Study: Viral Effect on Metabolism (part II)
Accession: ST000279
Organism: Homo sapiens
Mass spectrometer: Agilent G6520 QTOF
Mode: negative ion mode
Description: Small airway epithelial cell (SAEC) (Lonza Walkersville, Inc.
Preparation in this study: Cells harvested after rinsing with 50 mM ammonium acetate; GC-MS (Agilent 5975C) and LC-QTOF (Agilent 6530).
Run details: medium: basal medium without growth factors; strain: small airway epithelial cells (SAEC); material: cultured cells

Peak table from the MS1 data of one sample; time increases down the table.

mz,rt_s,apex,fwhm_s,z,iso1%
269.043,1033,1.1e3,42,-,-
514.300,1033,1.0e3,17,-,-
489.283,1035,1.6e3,21,-,-
186.998,1036,2.2e3,12,-,-
583.345,1036,1.3e3,101,-,-
430.244,1036,1.0e3,6,-,-
249.020,1037,2.1e3,34,-,-
365.232,1040,1.6e3,35,-,-
423.281,1041,1.0e3,11,-,-
210.914,1044,1.4e3,71,-,-
196.996,1047,1.5e3,15,-,-
297.202,1047,1.3e3,132,-,-
275.105,1047,1.2e3,80,-,-
463.292,1048,1.9e3,83,-,-
304.078,1048,1.2e3,9,-,-
330.989,1048,1.1e3,32,-,-
495.277,1050,1.0e3,16,-,-
419.270,1051,1.1e3,15,-,-
263.036,1051,1.1e3,13,-,-
780.028,1052,1.1e3,218,-,-
621.357,1052,1.1e3,185,-,-
156.949,1053,2.0e3,38,-,-
565.318,1053,1.1e3,22,-,-
487.281,1054,1.7e3,89,-,-
186.996,1054,1.5e3,36,-,-
499.274,1054,1.0e3,10,-,-
255.026,1055,1.4e3,85,-,-
202.054,1055,1.3e3,64,-,-
325.023,1055,1.0e3,14,-,-
292.892,1056,1.2e3,25,-,-
343.075,1056,1.2e3,19,-,-
414.252,1056,1.1e3,229,-,-
198.956,1056,1.1e3,7,-,-
608.382,1056,1.1e3,202,-,-
253.070,1057,1.2e3,26,-,-
608.386,1057,1.1e3,12,-,-
249.022,1058,2.3e3,35,-,-
423.274,1058,1.7e3,42,1,31
477.329,1058,1.1e3,25,-,-
235.181,1059,1.4e3,79,-,-
304.169,1059,1.1e3,39,-,-
431.273,1059,1.0e3,57,-,-
336.897,1060,1.2e3,46,-,-
624.406,1061,1.4e3,134,-,-
495.280,1062,1.0e3,10,-,-
275.018,1063,3.0e3,13,-,-
132.998,1064,1.5e3,47,-,-
517.281,1064,1.1e3,71,-,-
449.289,1066,3.3e3,551,-,-
219.017,1066,1.5e3,8,-,-
422.085,1067,1.6e3,9,-,-
301.013,1068,1.2e3,10,-,-
198.956,1068,1.0e3,13,-,-
111.009,1069,1.5e3,11,-,-
196.036,1069,1.4e3,10,-,-
134.036,1069,1.3e3,10,-,-
192.069,1069,1.3e3,81,-,-
409.279,1069,1.2e3,79,-,-
336.899,1069,1.1e3,13,-,-
60.993,1069,9.9e2,10,-,-
209.067,1071,1.3e3,9,-,-
210.914,1071,1.1e3,12,-,-
404.230,1072,9.9e2,9,-,-
489.286,1074,1.6e3,7,-,-
609.348,1075,1.4e3,6,-,-
461.290,1076,1.6e3,6,-,-
258.921,1077,2.6e3,101,1,21
742.065,1077,1.2e3,12,1,35
601.006,1078,2.0e3,12,-,-
292.891,1079,1.6e3,20,-,-
325.018,1079,1.3e3,34,-,-
132.996,1079,1.0e3,12,-,-
514.298,1080,1.1e3,48,-,-
391.250,1081,1.6e3,276,-,-
276.222,1081,1.5e3,69,-,-
489.282,1082,1.6e3,19,-,-
253.069,1082,1.3e3,45,-,-
359.201,1082,1.3e3,199,-,-
445.286,1082,9.9e2,96,-,-
365.229,1083,1.7e3,15,-,-
477.329,1083,1.2e3,27,-,-
205.052,1083,1.1e3,33,-,-
247.055,1084,3.2e3,51,-,-
249.026,1084,2.0e3,11,-,-
461.287,1084,1.9e3,229,-,-
276.225,1085,1.5e3,6,-,-
210.919,1085,1.2e3,11,-,-
196.994,1087,1.5e3,253,-,-
184.986,1089,1.6e3,13,-,-
129.020,1091,1.5e3,9,-,-
209.070,1092,1.3e3,26,-,-
474.282,1092,1.2e3,75,-,-
499.278,1092,1.1e3,53,-,-
234.925,1093,1.2e3,23,-,-
489.283,1094,1.7e3,36,-,-
448.270,1095,1.7e3,211,-,-
249.023,1096,2.1e3,27,-,-
186.995,1096,1.6e3,6,-,-
475.298,1096,1.3e3,82,-,-
285.097,1097,2.7e3,8,-,-
583.344,1097,1.6e3,95,-,-
132.997,1097,1.2e3,8,-,-
325.017,1098,1.1e3,9,-,-
780.027,1098,1.1e3,76,-,-
304.170,1099,1.0e3,61,-,-
511.290,1099,9.9e2,13,-,-
517.277,1100,1.1e3,18,1,32
432.269,1101,1.2e3,16,-,-
599.378,1103,1.9e3,484,-,-
463.291,1106,1.8e3,42,-,-
186.990,1106,1.5e3,21,-,-
234.922,1109,1.1e3,17,-,-
156.949,1110,2.4e3,39,-,-
477.333,1110,1.3e3,22,-,-
271.026,1110,1.2e3,29,-,-
490.301,1111,9.9e2,27,-,-
285.098,1113,3.0e3,100,1,24
365.230,1113,1.7e3,25,-,-
475.299,1113,1.1e3,14,-,-
291.214,1114,1.1e3,73,-,-
424.975,1115,1.7e3,12,-,-
249.021,1116,1.9e3,10,-,-
499.273,1116,1.2e3,11,-,-
418.248,1116,1.1e3,19,-,-
514.296,1117,1.1e3,27,-,-
197.039,1118,1.1e3,7,-,-
406.247,1118,1.0e3,98,-,-
235.180,1119,1.3e3,118,-,-
624.407,1121,1.0e3,70,-,-
463.296,1122,1.6e3,14,-,-
463.976,1123,3.0e3,12,-,-
463.021,1124,2.0e3,10,-,-
346.055,1124,1.1e3,10,-,-
469.983,1125,1.7e3,12,-,-
565.321,1125,1.2e3,52,-,-
440.039,1126,2.1e3,12,-,-
249.024,1126,2.0e3,70,-,-
477.330,1126,1.3e3,40,-,-
503.998,1126,1.0e3,14,-,-
365.234,1127,1.7e3,21,-,-
419.275,1127,1.3e3,14,-,-
253.070,1128,1.2e3,17,-,-
257.927,1128,1.2e3,9,-,-
463.288,1129,1.5e3,29,-,-
473.283,1130,3.4e3,367,1,33
445.288,1130,1.3e3,35,-,-
176.981,1130,1.2e3,36,-,-
517.281,1131,1.1e3,10,-,-
180.994,1132,1.2e3,46,-,-
186.988,1133,1.4e3,13,-,-
489.277,1136,1.6e3,16,-,-
475.297,1137,1.4e3,52,-,-
432.266,1137,1.3e3,31,-,-
474.281,1137,1.1e3,21,-,-
423.276,1138,1.7e3,231,-,-
263.037,1139,1.1e3,58,-,-
215.036,1139,1.0e3,36,-,-
297.201,1140,1.6e3,181,-,-
419.274,1142,1.2e3,22,-,-
176.930,1143,1.4e3,178,-,-
487.280,1143,1.4e3,52,-,-
202.055,1143,1.0e3,16,-,-
476.335,1144,2.9e3,515,-,-
450.316,1144,1.9e3,10,-,-
180.993,1147,1.0e3,10,-,-
192.904,1148,1.1e3,129,-,-
248.974,1150,2.7e3,9,-,-
275.105,1150,1.2e3,69,-,-
755.456,1151,1.2e3,155,-,-
450.311,1152,1.7e3,5,-,-
325.019,1152,1.3e3,68,-,-
592.332,1153,1.0e3,5,1,62
240.051,1154,2.2e3,9,-,-
364.025,1155,1.0e3,6,-,-
186.986,1156,1.2e3,16,-,-
271.080,1156,1.0e3,24,-,-
358.016,1157,1.7e3,11,-,-
176.980,1157,1.2e3,25,-,-
463.292,1159,1.5e3,6,-,-
247.054,1160,3.3e3,62,-,-
132.997,1160,1.2e3,160,-,-
278.153,1160,1.0e3,61,-,-
435.285,1161,3.1e3,510,-,-
123.034,1161,1.4e3,106,-,-
417.269,1161,1.1e3,100,-,-
409.279,1162,1.4e3,237,-,-
448.275,1162,1.2e3,5,-,-
360.969,1163,1.2e3,14,-,-
477.325,1163,1.1e3,17,-,-
192.070,1163,1.1e3,58,-,-
375.177,1163,1.0e3,21,-,-
220.887,1163,1.0e3,35,-,-
253.071,1164,1.4e3,37,-,-
255.025,1164,1.2e3,113,-,-
304.170,1164,1.2e3,138,-,-
171.138,1166,1.4e3,40,-,-
237.091,1166,9.9e2,73,-,-
473.280,1167,3.0e3,129,1,35
263.037,1167,1.1e3,43,-,-
237.091,1167,9.9e2,78,-,-
